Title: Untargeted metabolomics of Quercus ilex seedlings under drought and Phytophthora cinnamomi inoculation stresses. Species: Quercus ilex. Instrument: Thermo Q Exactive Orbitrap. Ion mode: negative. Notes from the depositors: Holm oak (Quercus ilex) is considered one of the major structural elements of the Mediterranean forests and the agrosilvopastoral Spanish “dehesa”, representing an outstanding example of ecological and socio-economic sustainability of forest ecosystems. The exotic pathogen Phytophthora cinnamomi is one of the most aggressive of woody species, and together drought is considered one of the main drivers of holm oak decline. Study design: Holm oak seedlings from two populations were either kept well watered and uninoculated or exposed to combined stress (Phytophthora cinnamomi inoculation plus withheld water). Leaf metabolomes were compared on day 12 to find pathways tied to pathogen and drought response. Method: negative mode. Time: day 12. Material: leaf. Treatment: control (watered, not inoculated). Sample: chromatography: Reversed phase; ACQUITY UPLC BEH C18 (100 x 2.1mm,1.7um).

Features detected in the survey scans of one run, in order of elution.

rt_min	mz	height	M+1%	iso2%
6.07	491.2132	8.7e5	24	-
6.08	447.1869	7.2e6	23	-
6.08	445.2077	1.6e6	21	-
6.08	423.1786	1.2e6	17	31
6.08	497.2026	1.2e6	-	-
6.08	513.1941	1.2e6	27	-
6.08	485.1792	1.9e6	27	17
6.09	512.2425	1.4e6	-	-
6.09	511.1448	1.4e6	25	-
6.09	515.1748	1.3e6	24	-
6.09	678.4051	7.4e6	36	8
6.09	503.1404	5.7e6	26	6
6.09	696.3637	5.2e6	52	14
6.09	447.0929	5.0e6	24	4
6.09	682.3479	2.1e6	43	14
6.09	443.1534	9.6e5	21	-
6.09	565.2497	9.4e5	39	-
6.10	600.3892	6.0e6	33	33
6.10	635.2531	2.6e6	35	-
6.10	662.3895	2.3e6	38	-
6.10	375.1656	2.2e6	20	-
6.10	627.4081	1.9e6	35	-
6.10	665.2424	1.3e6	40	-
6.10	435.1870	2.4e6	20	-
6.10	665.0904	1.1e6	28	40
6.11	743.1072	8.5e6	34	9
6.11	727.0911	1.5e6	37	-
6.11	651.0961	1.5e6	37	-
6.11	113.9887	7.4e6	-	-
6.11	214.1447	2.2e6	13	-
6.11	413.1086	9.3e5	-	-
6.11	601.2294	8.9e5	41	-
6.12	537.2546	4.5e6	26	7
6.12	643.1299	2.3e6	37	-
6.12	293.0489	6.2e6	-	-
6.12	289.0716	3.9e6	-	-
6.12	481.1688	2.1e6	24	-
6.12	133.0141	2.0e6	-	-
6.12	305.0487	9.4e5	-	-
6.13	547.2003	5.0e6	25	-
6.13	413.1814	2.5e6	27	-
6.13	603.2446	1.6e6	34	-
6.13	813.2973	1.4e6	47	14
6.13	649.2499	1.2e6	36	-
6.14	547.2390	6.6e6	26	7
6.14	495.2081	4.8e6	24	-
6.14	130.9440	4.7e6	-	-
6.14	615.2265	2.7e6	30	-
6.14	563.1947	1.2e6	28	-
6.15	503.1169	3.8e6	25	-
6.15	447.0565	3.4e6	21	-
6.15	533.1060	2.0e6	29	-
6.15	567.0804	1.7e6	35	-
6.15	465.1188	1.1e6	27	-
6.15	441.1975	8.8e5	-	-
6.15	605.1655	8.8e5	40	-
6.15	423.2964	8.7e5	32	-
6.15	445.1688	8.0e6	18	-
6.15	471.1060	1.2e6	21	-
6.15	531.1845	1.1e6	-	-
6.15	487.1455	1.0e6	23	-
6.16	429.1530	2.5e6	18	-
6.16	389.1239	5.1e6	22	-
6.16	403.1144	3.0e6	19	-
6.16	617.2235	2.5e6	38	-
6.16	403.1608	2.0e6	-	-
6.16	537.2182	1.8e6	33	-
6.16	157.0868	1.3e6	-	-
6.16	367.1524	1.2e6	23	38
6.17	473.1663	4.2e6	27	-
6.17	343.1394	3.4e6	17	-
6.17	421.2805	2.8e6	29	-
6.17	469.1931	1.9e6	20	-
6.17	475.2180	1.6e6	24	-
6.17	361.1499	1.1e6	-	-
6.17	563.2331	1.1e6	-	-
6.17	669.1949	1.1e6	31	-
6.18	639.2055	1.5e6	37	-
6.18	502.1453	1.4e6	32	-
6.18	130.9439	8.4e6	-	-
6.18	174.9559	8.1e6	3	-
6.18	537.1972	3.2e6	27	-
6.18	379.1971	2.3e6	20	-
6.18	419.2284	2.1e6	26	-
6.18	514.1137	1.4e6	-	-
6.19	432.1864	3.6e6	19	-
6.19	487.1277	2.2e6	29	-
6.19	785.3961	1.4e6	39	-
6.19	535.1555	1.4e6	25	-
6.19	473.2017	1.3e6	25	-
6.19	103.8011	1.1e6	-	-
6.19	461.1446	8.5e5	-	-
6.19	501.1431	4.5e6	-	-
6.19	115.9205	2.0e6	-	-
6.19	507.1865	1.9e6	30	-
6.19	587.2339	8.8e5	33	-
6.20	480.2165	4.0e6	-	-
6.20	461.2026	2.8e6	18	-
6.20	603.1847	1.8e6	24	22
6.20	232.9442	1.3e6	-	-
